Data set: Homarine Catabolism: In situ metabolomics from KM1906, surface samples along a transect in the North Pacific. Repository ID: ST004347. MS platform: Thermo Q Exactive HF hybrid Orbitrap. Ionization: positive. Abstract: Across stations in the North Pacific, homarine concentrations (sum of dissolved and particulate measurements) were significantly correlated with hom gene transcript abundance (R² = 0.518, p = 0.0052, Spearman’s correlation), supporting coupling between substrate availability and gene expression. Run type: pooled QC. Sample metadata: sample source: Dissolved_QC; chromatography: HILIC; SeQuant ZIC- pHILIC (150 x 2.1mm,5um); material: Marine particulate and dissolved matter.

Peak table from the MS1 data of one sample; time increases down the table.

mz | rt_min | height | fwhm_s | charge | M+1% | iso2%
230.085 | 0.08 | 7.5e4 | 7 | - | - | -
108.045 | 0.08 | 7.5e4 | 8 | - | - | -
73.040 | 0.08 | 6.7e4 | 9 | - | - | -
84.045 | 0.08 | 6.6e4 | 7 | - | - | -
229.073 | 0.08 | 6.1e4 | 10 | - | - | -
117.066 | 0.08 | 3.9e4 | 17 | - | - | -
123.547 | 0.11 | 9.0e4 | 6 | - | - | -
110.061 | 0.11 | 8.9e4 | 8 | - | - | -
380.901 | 0.11 | 8.4e4 | 6 | - | - | -
226.054 | 0.11 | 6.6e4 | 7 | - | - | -
69.046 | 0.11 | 5.5e4 | 5 | - | - | -
111.056 | 0.13 | 7.6e4 | 9 | - | - | -
318.901 | 0.13 | 7.5e4 | 7 | - | - | -
296.919 | 0.13 | 6.0e4 | 5 | - | - | -
158.095 | 0.13 | 5.3e4 | 6 | - | - | -
78.956 | 0.13 | 4.8e4 | 8 | - | - | -
128.107 | 0.13 | 4.3e4 | 13 | - | - | -
136.076 | 0.13 | 3.9e4 | 24 | - | - | -
103.087 | 0.13 | 3.5e4 | 8 | - | - | -
140.144 | 0.13 | 3.4e4 | 22 | - | - | -
215.164 | 0.13 | 2.7e4 | 10 | - | - | -
213.281 | 0.13 | 2.4e4 | 5 | - | - | -
253.924 | 0.14 | 5.4e4 | 9 | - | - | -
423.157 | 0.14 | 2.7e4 | 5 | - | - | -
173.117 | 0.14 | 2.6e4 | 5 | - | - | -
141.113 | 0.16 | 7.7e4 | 9 | - | - | -
105.045 | 0.16 | 4.0e4 | 6 | - | - | -
298.909 | 0.16 | 2.7e4 | 6 | - | - | -
382.131 | 0.16 | 2.7e4 | 18 | - | - | -
363.088 | 0.17 | 8.0e4 | 11 | - | - | -
285.201 | 0.17 | 7.3e4 | 62 | - | - | -
408.146 | 0.17 | 6.2e4 | 6 | - | - | -
289.249 | 0.17 | 3.6e4 | 9 | - | - | -
109.065 | 0.17 | 2.7e4 | 9 | - | - | -
358.234 | 0.17 | 2.7e4 | 25 | - | - | -
102.055 | 0.17 | 2.2e4 | 10 | - | - | -
436.343 | 0.19 | 5.8e4 | 46 | - | - | -
312.230 | 0.19 | 4.2e4 | 23 | - | - | -
195.088 | 0.19 | 4.0e4 | 28 | - | - | -
286.213 | 0.19 | 3.0e4 | 72 | - | - | -
